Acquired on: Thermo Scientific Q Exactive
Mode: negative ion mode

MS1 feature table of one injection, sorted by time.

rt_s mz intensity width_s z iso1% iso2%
1039 628.966 3.1e5 2 - - -
1039 210.000 2.9e5 6 - - -
1039 182.013 1.3e6 62 - - -
1039 142.074 7.5e5 6 - - -
1039 792.978 3.4e5 3 - - -
1039 203.033 2.9e5 5 - - -
1039 99.038 2.6e5 7 - - -
1039 658.976 1.3e6 28 - - -
1039 387.269 1.3e6 6 - - -
1039 553.988 1.2e6 23 - - -
1039 829.989 3.3e5 2 - - -
1039 630.960 3.0e5 1 - - -
1039 794.965 2.8e5 3 - - -
1040 778.992 1.0e6 39 - - -
1040 209.004 1.0e6 48 - - -
1040 751.482 7.2e5 9 - - -
1040 616.999 5.7e5 5 - - -
1040 644.975 5.6e5 5 - - -
1040 521.970 4.9e5 2 - - -
1040 139.729 3.1e5 4 - - -
1040 534.493 9.5e5 34 - - -
1040 223.146 8.1e5 2 - - -
1040 561.975 5.0e5 2 - - -
1040 769.023 3.5e5 4 - - -
1040 529.986 2.6e5 4 - - -
1040 387.314 3.8e5 3 - - -
1040 143.071 3.5e5 5 - - -
1040 673.974 3.0e5 2 - - -
1040 142.328 2.9e5 4 - - -
1040 591.992 2.9e5 6 - - -
1041 594.990 1.1e6 38 - - -
1041 891.526 6.7e5 2 - - -
1041 469.353 6.1e5 6 - - -
1041 632.952 6.1e5 26 - - -
1041 513.488 4.5e5 2 - - -
1041 636.494 3.4e5 5 - - -
1041 759.470 3.3e5 4 - - -
1041 263.149 3.2e5 6 - - -
1041 624.976 3.1e5 2 - - -
1041 870.491 2.8e5 3 - - -
1041 923.473 2.7e5 4 - - -
1041 551.444 3.0e5 5 - - -
1041 167.065 2.8e5 2 - - -
1041 829.491 5.3e5 2 - - -
1041 583.982 3.1e5 3 - - -
1041 124.002 2.5e5 9 - - -
1042 304.821 7.6e5 1 - - -
1042 628.477 6.8e5 4 - - -
1042 386.734 4.2e5 2 - - -
1042 710.480 7.5e5 13 - - -
1042 721.958 4.8e5 2 - - -
1042 845.965 3.4e5 8 - - -
1042 756.981 3.1e5 5 - - -
1042 914.986 7.4e5 2 - - -
1042 522.011 3.4e5 1 - - -
1042 740.503 3.2e5 5 - - -
1042 283.962 2.7e5 2 - - -
1042 493.995 1.2e6 46 - - -
1042 223.147 8.9e5 4 - - -
1042 305.225 8.5e5 9 - - -
1042 885.966 6.4e5 2 - - -
1042 389.006 4.0e5 12 - - -
1042 927.469 2.8e5 7 - - -
1043 82.003 7.2e5 6 - - -
1043 141.234 7.1e5 5 - - -
1043 860.995 5.6e5 22 - - -
1043 154.062 3.0e5 5 - - -
1043 142.325 3.1e5 2 - - -
1043 509.988 3.0e5 7 - - -
1043 386.785 1.4e6 6 - - -
1043 468.711 6.0e5 4 - - -
1043 717.017 5.1e5 15 - - -
1043 550.620 3.6e5 2 - - -
1043 262.877 3.1e5 2 - - -
1043 963.974 2.8e5 4 - - -
1043 344.812 2.7e5 8 - - -
1044 222.895 8.5e5 4 - - -
1044 635.992 7.4e5 12 1 38 -
1044 751.482 7.2e5 4 - - -
1044 799.970 6.5e5 4 - - -
1044 612.002 4.3e5 2 - - -
1044 342.979 1.7e6 60 - - -
1044 144.024 5.6e5 13 - - -
1044 891.526 5.1e5 3 - - -
1044 546.474 3.8e5 8 - - -
1044 858.511 3.8e5 3 2 74 -
1044 261.979 2.5e5 6 - - -
1044 750.981 1.7e6 10 - - -
1044 659.002 5.7e5 2 - - -
1044 198.976 5.2e5 8 - - -
1044 706.487 5.1e5 2 2 73 -
1044 710.974 4.2e5 3 - - -
1044 562.477 3.6e5 2 - - -
1044 444.985 3.3e5 3 - - -
1044 263.149 2.9e5 6 - - -
1044 565.969 2.6e5 2 - - -
1045 829.490 4.8e5 3 - - -
1045 365.964 3.5e5 3 - - -
1045 703.012 3.1e5 3 - - -
1045 570.986 3.0e5 2 - - -
